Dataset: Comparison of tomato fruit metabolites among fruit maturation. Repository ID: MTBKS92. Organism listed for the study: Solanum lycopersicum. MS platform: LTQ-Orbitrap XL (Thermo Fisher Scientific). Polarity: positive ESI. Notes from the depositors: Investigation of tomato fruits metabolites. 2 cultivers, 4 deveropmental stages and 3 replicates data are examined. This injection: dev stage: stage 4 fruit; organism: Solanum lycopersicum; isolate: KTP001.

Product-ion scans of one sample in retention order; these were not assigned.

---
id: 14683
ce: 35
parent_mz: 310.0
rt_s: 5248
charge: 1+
mass: [201.8,203.9,243.9,245.9,247.0,267.8,281.9,309.9]
int: [6,10,18,37,4,43,100,98]

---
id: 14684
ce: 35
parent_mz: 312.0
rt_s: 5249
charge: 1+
mass: [203.8,205.9,246.0,246.9,248.0,269.8,283.9,294.0,295.0,311.9]
int: [10,6,36,4,17,39,100,7,6,85]

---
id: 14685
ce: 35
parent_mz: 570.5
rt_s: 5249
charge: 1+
mass: [371.1,541.4,552.4,553.1]
int: [100,9,3,31]

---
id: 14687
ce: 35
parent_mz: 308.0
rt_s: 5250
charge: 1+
mass: [201.9,208.0,209.0,244.0,245.0,265.8,279.9,290.0,307.9]
int: [13,4,5,58,7,41,89,5,100]

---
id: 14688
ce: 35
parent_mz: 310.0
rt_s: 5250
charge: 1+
mass: [202.0,203.9,244.0,244.9,245.9,247.0,267.9,281.9,309.9]
int: [6,10,17,3,39,5,40,100,93]

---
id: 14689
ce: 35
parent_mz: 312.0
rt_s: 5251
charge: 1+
mass: [204.0,245.9,247.0,248.0,269.8,283.9,294.1,295.1,311.9]
int: [8,27,5,15,32,100,8,4,74]

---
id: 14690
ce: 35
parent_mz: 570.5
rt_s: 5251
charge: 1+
mass: [371.2,541.2,553.0]
int: [100,4,32]

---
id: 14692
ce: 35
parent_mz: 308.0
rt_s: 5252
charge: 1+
mass: [201.9,208.0,209.1,244.0,245.0,265.8,279.9,290.0,307.9]
int: [16,5,5,59,6,44,100,5,97]

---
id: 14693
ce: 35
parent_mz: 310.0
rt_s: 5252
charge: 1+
mass: [201.9,203.9,207.9,209.1,244.0,245.9,246.9,267.9,281.9,309.9]
int: [4,10,3,4,19,39,5,46,100,96]

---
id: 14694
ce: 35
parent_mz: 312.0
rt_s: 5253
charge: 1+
mass: [156.0,203.8,245.9,248.0,267.1,269.8,283.8,294.0,294.9,311.9]
int: [4,11,33,20,3,34,100,9,4,82]

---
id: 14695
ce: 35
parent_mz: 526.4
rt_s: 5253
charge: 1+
mass: [327.1,508.5,509.1]
int: [100,9,42]

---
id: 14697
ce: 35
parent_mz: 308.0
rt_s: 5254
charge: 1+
mass: [174.9,201.9,208.0,209.0,243.9,244.9,265.8,279.9,290.2,307.9]
int: [3,14,4,5,48,7,42,100,5,96]

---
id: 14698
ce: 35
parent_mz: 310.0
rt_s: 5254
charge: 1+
mass: [201.9,204.0,209.0,243.9,246.0,267.9,281.9,309.9]
int: [4,10,3,23,39,42,100,99]

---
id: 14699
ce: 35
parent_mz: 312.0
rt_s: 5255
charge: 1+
mass: [203.8,210.0,245.9,247.0,248.0,269.9,284.0,294.0,295.0,311.9]
int: [9,4,35,4,16,44,100,7,4,85]

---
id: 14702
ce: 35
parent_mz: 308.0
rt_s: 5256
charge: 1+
mass: [201.9,207.9,209.0,244.0,245.1,265.8,279.9,290.2,307.9]
int: [15,5,5,54,6,40,96,7,100]

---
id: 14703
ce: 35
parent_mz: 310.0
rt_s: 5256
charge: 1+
mass: [202.0,204.0,208.0,209.1,244.0,245.9,246.9,267.9,281.9,309.9]
int: [5,10,4,3,18,41,6,43,94,100]

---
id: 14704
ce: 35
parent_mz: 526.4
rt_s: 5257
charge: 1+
mass: [327.2,508.5,509.1]
int: [100,10,50]

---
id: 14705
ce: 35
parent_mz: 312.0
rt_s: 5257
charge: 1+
mass: [203.8,205.8,245.9,246.8,248.0,248.9,269.8,283.9,294.1,311.9]
int: [10,7,40,7,21,4,47,100,9,84]

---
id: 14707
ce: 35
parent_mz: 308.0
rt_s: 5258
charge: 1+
mass: [202.0,208.0,208.9,243.9,245.0,265.9,279.9,290.1,307.9]
int: [16,4,4,62,7,45,92,7,100]

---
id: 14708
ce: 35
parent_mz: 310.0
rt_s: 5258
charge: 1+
mass: [201.9,203.9,209.1,244.0,245.9,246.9,267.8,281.9,309.9]
int: [4,10,3,18,38,5,39,100,98]

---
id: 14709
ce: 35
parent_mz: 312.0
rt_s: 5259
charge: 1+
mass: [203.8,205.8,245.9,246.8,247.9,269.8,283.9,294.0,295.1,311.9]
int: [10,7,39,4,25,40,100,9,4,86]

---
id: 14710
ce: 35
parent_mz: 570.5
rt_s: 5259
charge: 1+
mass: [371.1,541.5,553.0]
int: [100,9,32]

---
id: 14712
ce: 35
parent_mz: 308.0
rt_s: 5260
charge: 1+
mass: [201.9,208.0,209.0,244.0,245.0,265.9,279.9,290.1,307.9]
int: [15,4,4,53,7,43,100,7,97]

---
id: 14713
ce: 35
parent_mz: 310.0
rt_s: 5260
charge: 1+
mass: [201.9,203.9,209.0,243.9,246.0,247.1,267.9,281.9,309.9]
int: [3,11,4,19,34,5,46,99,100]

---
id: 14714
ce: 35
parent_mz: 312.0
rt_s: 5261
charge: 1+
mass: [203.9,210.0,245.9,247.0,247.9,269.8,283.9,294.0,295.1,311.9]
int: [7,4,36,4,19,45,100,8,5,80]

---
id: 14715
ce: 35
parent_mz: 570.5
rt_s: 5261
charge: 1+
mass: [371.1,541.6,553.1]
int: [100,7,32]

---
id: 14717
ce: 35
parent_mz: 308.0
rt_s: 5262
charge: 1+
mass: [201.8,208.0,209.0,243.9,245.0,265.8,279.9,290.1,307.9]
int: [15,4,5,60,9,46,100,6,100]

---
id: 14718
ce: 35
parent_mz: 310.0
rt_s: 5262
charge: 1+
mass: [202.0,203.9,207.9,243.9,245.9,247.0,267.8,281.9,309.9]
int: [5,9,4,22,40,4,43,100,97]

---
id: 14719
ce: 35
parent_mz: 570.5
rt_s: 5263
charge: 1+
mass: [371.1,541.5,552.5,553.1]
int: [100,6,6,28]

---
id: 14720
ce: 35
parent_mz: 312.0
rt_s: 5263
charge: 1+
mass: [203.9,205.9,245.9,247.0,247.9,269.8,284.0,293.8,295.1,311.9]
int: [10,3,42,6,18,47,100,8,4,86]

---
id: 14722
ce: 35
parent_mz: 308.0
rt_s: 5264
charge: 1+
mass: [201.9,208.9,243.9,245.0,265.8,279.9,290.1,307.9]
int: [15,4,56,7,44,100,5,93]

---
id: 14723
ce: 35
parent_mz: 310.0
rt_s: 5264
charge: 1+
mass: [201.9,203.9,243.9,245.1,246.0,247.1,267.9,281.9,310.0]
int: [4,11,17,4,36,4,43,100,99]

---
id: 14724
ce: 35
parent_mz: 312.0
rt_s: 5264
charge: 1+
mass: [204.0,205.9,210.2,245.9,246.9,248.0,269.8,283.9,294.1,311.9]
int: [7,5,4,36,4,20,41,100,8,79]

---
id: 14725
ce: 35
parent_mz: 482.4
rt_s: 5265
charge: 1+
mass: [283.0,464.5,465.1]
int: [81,17,100]

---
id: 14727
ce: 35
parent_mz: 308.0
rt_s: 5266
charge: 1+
mass: [174.9,202.0,207.9,209.1,243.9,245.0,265.8,279.9,290.3,307.9]
int: [3,15,6,5,57,6,49,100,7,100]

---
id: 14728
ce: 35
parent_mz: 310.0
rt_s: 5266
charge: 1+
mass: [201.9,203.9,209.0,244.0,245.1,246.0,247.1,267.9,281.9,309.9]
int: [5,11,4,18,4,38,5,45,100,93]

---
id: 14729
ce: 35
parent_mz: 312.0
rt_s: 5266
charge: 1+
mass: [204.1,205.8,209.9,245.9,247.1,248.0,269.8,283.9,294.1,311.9]
int: [6,6,4,37,5,15,39,100,8,91]

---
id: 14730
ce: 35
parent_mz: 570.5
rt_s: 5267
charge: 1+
mass: [371.1,541.5,552.5,553.2]
int: [100,7,4,27]

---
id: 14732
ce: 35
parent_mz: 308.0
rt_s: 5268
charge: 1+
mass: [174.9,201.9,208.0,208.9,244.0,245.0,265.9,279.9,290.1,307.9]
int: [3,17,5,4,61,7,45,99,4,100]

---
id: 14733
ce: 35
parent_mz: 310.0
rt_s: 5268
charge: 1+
mass: [202.0,203.9,208.0,209.0,243.9,246.0,247.0,267.9,281.9,309.9]
int: [4,9,3,3,17,35,4,45,96,100]

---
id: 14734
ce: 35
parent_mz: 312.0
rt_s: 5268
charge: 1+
mass: [203.8,205.8,210.2,246.0,246.9,248.0,269.8,283.9,294.0,311.9]
int: [8,5,5,29,4,21,47,100,10,84]

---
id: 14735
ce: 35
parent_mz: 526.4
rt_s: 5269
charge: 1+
mass: [327.2,509.0]
int: [100,57]

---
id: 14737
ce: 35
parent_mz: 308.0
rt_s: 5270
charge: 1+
mass: [201.8,208.1,209.0,243.9,245.0,265.8,279.9,290.1,307.9]
int: [14,4,5,57,7,44,100,6,98]

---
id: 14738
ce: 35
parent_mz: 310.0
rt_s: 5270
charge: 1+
mass: [201.9,203.9,209.0,243.9,245.9,247.0,267.9,281.8,309.9]
int: [4,7,3,16,35,3,37,100,87]

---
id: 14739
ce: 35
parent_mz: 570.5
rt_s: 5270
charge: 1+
mass: [371.1,541.6,552.4,553.1]
int: [100,6,4,25]

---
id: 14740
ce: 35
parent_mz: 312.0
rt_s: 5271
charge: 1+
mass: [204.0,205.8,245.9,247.1,248.0,269.8,283.9,294.1,295.0,311.9]
int: [9,4,35,7,18,48,100,9,7,73]

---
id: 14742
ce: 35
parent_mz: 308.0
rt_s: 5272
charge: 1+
mass: [201.9,208.0,209.0,243.9,245.0,265.9,279.9,290.0,307.9]
int: [16,4,5,56,7,42,96,6,100]

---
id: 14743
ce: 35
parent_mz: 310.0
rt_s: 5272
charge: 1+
mass: [201.9,203.9,244.0,245.0,246.0,247.1,267.8,282.0,309.9]
int: [5,10,18,3,38,5,45,100,97]

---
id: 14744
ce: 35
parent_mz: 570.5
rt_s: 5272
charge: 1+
mass: [176.9,371.1,541.5,553.1]
int: [3,100,6,31]

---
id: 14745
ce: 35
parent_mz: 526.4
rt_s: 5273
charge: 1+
mass: [327.1,509.1]
int: [100,58]

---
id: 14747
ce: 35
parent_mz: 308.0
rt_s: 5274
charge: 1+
mass: [174.8,201.9,208.0,209.1,243.9,245.0,265.8,279.9,290.1,307.9]
int: [3,15,5,5,57,7,44,98,5,100]

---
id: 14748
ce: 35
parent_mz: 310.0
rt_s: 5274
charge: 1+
mass: [201.9,203.9,243.9,245.3,246.0,247.1,267.9,281.8,309.9]
int: [5,10,18,6,37,4,44,98,100]

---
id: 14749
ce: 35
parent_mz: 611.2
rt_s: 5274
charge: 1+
mass: [355.0,356.0,397.3,398.2,399.2,448.3,449.2,450.3,578.1,579.3]
int: [70,100,28,44,17,26,47,21,17,9]

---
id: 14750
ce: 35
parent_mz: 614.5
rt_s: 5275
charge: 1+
mass: [357.0,358.0,359.0,371.2,415.1,448.2,449.2,597.0]
int: [8,5,6,4,100,3,8,25]

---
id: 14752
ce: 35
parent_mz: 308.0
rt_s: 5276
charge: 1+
mass: [174.9,201.9,208.0,209.0,244.0,244.9,265.8,279.9,290.1,307.9]
int: [3,17,4,5,59,9,45,97,7,100]

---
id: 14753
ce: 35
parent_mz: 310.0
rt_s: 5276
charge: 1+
mass: [202.0,203.9,243.9,245.2,246.0,247.1,267.8,281.9,309.9]
int: [7,10,19,4,37,4,42,100,90]

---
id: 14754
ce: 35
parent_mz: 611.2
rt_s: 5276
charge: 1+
mass: [267.0,355.0,356.0,397.2,398.2,399.2,448.2,449.1,450.2,578.0]
int: [11,73,100,18,35,15,17,39,19,14]

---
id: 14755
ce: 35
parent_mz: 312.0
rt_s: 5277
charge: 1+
mass: [203.9,205.9,245.9,247.0,247.9,269.9,283.9,294.1,295.0,312.0]
int: [8,4,41,5,21,43,100,7,6,96]

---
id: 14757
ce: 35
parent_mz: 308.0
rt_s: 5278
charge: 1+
mass: [174.8,201.9,208.0,209.1,243.9,245.0,265.8,279.9,290.1,307.9]
int: [4,14,3,4,58,7,45,100,4,91]

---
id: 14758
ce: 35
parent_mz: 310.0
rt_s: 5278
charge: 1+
mass: [202.0,203.9,244.0,245.9,247.0,267.9,281.9,292.0,309.9]
int: [5,12,19,40,6,46,100,3,100]

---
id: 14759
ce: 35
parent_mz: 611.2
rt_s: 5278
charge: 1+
mass: [355.0,356.0,397.3,398.2,399.1,448.1,449.2,450.2,578.1,579.3]
int: [73,100,28,43,20,21,50,24,15,10]

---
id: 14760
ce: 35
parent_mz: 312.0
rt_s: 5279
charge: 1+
mass: [203.9,205.9,245.9,247.1,248.0,269.8,283.9,294.1,295.1,312.0]
int: [10,6,41,9,18,36,100,9,4,78]

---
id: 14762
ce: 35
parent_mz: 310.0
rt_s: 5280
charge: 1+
mass: [201.9,203.9,243.9,245.4,246.0,246.9,267.9,281.9,309.9]
int: [5,9,16,8,35,5,43,91,100]

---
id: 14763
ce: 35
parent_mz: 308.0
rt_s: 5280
mass: [201.9,208.0,208.9,243.9,245.0,265.8,279.9,290.1,307.9]
int: [14,3,4,59,7,42,100,5,99]

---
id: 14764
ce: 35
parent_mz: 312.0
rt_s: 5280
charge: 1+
mass: [203.9,205.8,245.9,247.1,248.0,269.9,283.9,294.0,294.8,311.9]
int: [9,6,44,7,20,43,100,13,5,97]

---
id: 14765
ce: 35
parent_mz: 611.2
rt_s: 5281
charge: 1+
mass: [355.0,356.0,397.2,398.2,399.2,448.2,449.1,450.3,578.2,579.3]
int: [69,100,18,36,24,14,45,31,10,10]

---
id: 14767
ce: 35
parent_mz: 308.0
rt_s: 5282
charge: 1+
mass: [180.0,201.8,208.0,209.0,244.0,245.0,265.9,279.9,290.1,307.9]
int: [3,16,4,4,61,6,43,100,5,98]

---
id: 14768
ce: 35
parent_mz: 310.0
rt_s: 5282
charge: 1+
mass: [202.0,203.8,209.0,244.0,246.0,247.0,267.9,281.9,309.9]
int: [5,10,4,17,36,5,42,100,91]

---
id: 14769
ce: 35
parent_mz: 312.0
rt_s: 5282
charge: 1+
mass: [203.9,205.9,210.0,245.9,247.9,269.9,283.9,294.1,295.0,311.9]
int: [10,5,6,31,20,34,100,9,5,84]

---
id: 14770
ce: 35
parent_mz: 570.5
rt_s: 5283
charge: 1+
mass: [371.1,541.6,552.5,553.1]
int: [100,7,5,25]

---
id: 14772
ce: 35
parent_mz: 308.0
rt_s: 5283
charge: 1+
mass: [174.9,201.9,208.0,209.0,243.9,245.1,265.8,279.9,290.1,307.9]
int: [4,17,4,5,57,7,44,98,6,100]

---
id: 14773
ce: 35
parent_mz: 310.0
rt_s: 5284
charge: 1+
mass: [201.9,203.9,208.0,208.9,243.9,246.0,246.9,267.9,281.9,309.9]
int: [6,12,4,3,19,39,5,44,99,100]

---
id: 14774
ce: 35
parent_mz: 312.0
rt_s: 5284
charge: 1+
mass: [203.9,206.0,245.9,247.0,248.0,269.8,283.9,294.0,295.1,311.9]
int: [8,9,32,7,19,41,100,5,4,91]

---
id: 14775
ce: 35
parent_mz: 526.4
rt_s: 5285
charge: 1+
mass: [327.1,509.1]
int: [100,58]

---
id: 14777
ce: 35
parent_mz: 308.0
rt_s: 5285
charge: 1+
mass: [175.0,202.0,208.0,209.0,244.0,244.9,266.0,279.9,290.0,308.0]
int: [4,16,4,5,61,9,47,100,6,98]

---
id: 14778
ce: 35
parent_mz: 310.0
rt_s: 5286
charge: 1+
mass: [202.0,203.9,209.0,244.0,245.8,247.0,267.8,281.9,309.9]
int: [5,12,3,18,40,4,41,100,91]

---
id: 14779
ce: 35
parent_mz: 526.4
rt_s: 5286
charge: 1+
mass: [327.1,509.0]
int: [100,58]

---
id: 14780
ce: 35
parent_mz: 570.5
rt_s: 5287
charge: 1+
mass: [371.1,541.4,553.0]
int: [100,5,29]

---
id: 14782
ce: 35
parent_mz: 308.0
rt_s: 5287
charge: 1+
mass: [201.9,207.9,209.0,244.0,245.0,265.9,279.9,290.1,307.9]
int: [14,4,4,55,6,42,93,5,100]

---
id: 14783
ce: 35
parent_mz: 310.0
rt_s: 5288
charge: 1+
mass: [201.9,203.9,208.9,243.9,245.0,246.0,247.0,267.9,281.9,309.9]
int: [5,12,3,20,4,34,4,42,97,100]

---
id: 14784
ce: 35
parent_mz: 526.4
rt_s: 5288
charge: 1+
mass: [327.1,509.0]
int: [100,59]

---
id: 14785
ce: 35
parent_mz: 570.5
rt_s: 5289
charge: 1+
mass: [371.1,552.6,553.2]
int: [100,8,26]

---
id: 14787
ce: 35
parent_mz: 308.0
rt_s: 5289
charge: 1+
mass: [201.9,207.9,209.0,243.9,245.0,265.8,279.9,290.1,307.9]
int: [16,3,5,59,6,41,100,3,99]

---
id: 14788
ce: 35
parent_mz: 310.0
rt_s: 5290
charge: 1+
mass: [202.0,203.8,243.9,245.3,246.0,247.0,267.8,281.9,309.9]
int: [4,9,20,5,34,4,42,100,99]

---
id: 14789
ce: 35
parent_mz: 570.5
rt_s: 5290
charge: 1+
mass: [371.1,541.5,553.1]
int: [100,7,28]

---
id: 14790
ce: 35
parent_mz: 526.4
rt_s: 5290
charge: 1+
mass: [327.1,509.0]
int: [100,58]

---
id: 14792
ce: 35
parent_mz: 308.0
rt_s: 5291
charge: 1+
mass: [174.8,201.9,208.0,209.2,244.0,245.0,265.9,279.9,290.1,307.9]
int: [3,19,4,5,55,7,43,93,6,100]

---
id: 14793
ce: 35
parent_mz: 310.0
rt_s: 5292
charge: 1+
mass: [201.9,203.8,208.9,244.0,245.3,245.9,247.0,267.9,281.9,309.9]
int: [4,11,3,18,4,38,5,44,100,98]

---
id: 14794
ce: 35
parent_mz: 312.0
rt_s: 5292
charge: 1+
mass: [204.0,205.9,245.9,247.1,248.0,269.8,283.8,294.0,295.1,311.9]
int: [7,7,35,7,13,47,100,9,5,84]

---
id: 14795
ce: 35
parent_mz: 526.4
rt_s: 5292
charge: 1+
mass: [327.0,508.5,509.1]
int: [100,8,50]

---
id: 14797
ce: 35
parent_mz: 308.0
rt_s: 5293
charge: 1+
mass: [175.0,201.9,208.0,209.0,243.9,245.0,265.8,279.9,290.1,307.9]
int: [3,14,4,4,60,8,44,94,5,100]

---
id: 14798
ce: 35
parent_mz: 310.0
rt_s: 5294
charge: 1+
mass: [201.9,203.9,209.0,243.9,245.2,246.0,246.9,267.9,281.9,309.9]
int: [6,9,3,18,4,33,5,44,100,100]

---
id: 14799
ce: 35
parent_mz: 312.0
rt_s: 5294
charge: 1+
mass: [203.9,205.9,211.0,245.9,247.0,248.0,269.8,283.9,294.1,311.9]
int: [12,9,4,36,6,16,45,100,6,79]

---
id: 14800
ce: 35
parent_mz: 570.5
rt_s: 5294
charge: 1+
mass: [371.1,541.3,542.0,553.0]
int: [100,4,3,31]

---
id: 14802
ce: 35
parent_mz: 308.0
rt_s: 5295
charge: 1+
mass: [201.9,208.0,209.0,243.9,245.1,265.8,279.9,290.1,307.9]
int: [15,5,5,60,8,43,100,7,95]

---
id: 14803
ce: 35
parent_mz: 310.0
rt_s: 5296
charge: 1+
mass: [201.9,203.8,208.0,243.9,245.9,246.9,267.9,281.9,309.9]
int: [5,11,4,20,41,6,44,100,94]

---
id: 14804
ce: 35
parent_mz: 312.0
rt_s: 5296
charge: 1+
mass: [156.0,203.9,206.0,246.0,248.0,269.8,283.9,294.1,295.1,311.9]
int: [5,11,6,38,26,41,100,13,5,93]

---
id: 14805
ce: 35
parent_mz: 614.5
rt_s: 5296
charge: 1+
mass: [415.1,448.3,449.3,596.5,597.2]
int: [100,3,7,3,18]

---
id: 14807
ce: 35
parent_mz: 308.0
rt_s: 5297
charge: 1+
mass: [201.9,207.9,208.9,243.9,245.0,265.8,279.9,290.1,307.9]
int: [14,5,4,57,9,46,100,5,99]

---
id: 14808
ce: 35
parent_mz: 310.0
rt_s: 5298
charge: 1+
mass: [201.9,203.9,208.9,243.9,246.0,247.0,267.9,281.9,309.9]
int: [4,10,3,18,38,5,40,100,97]
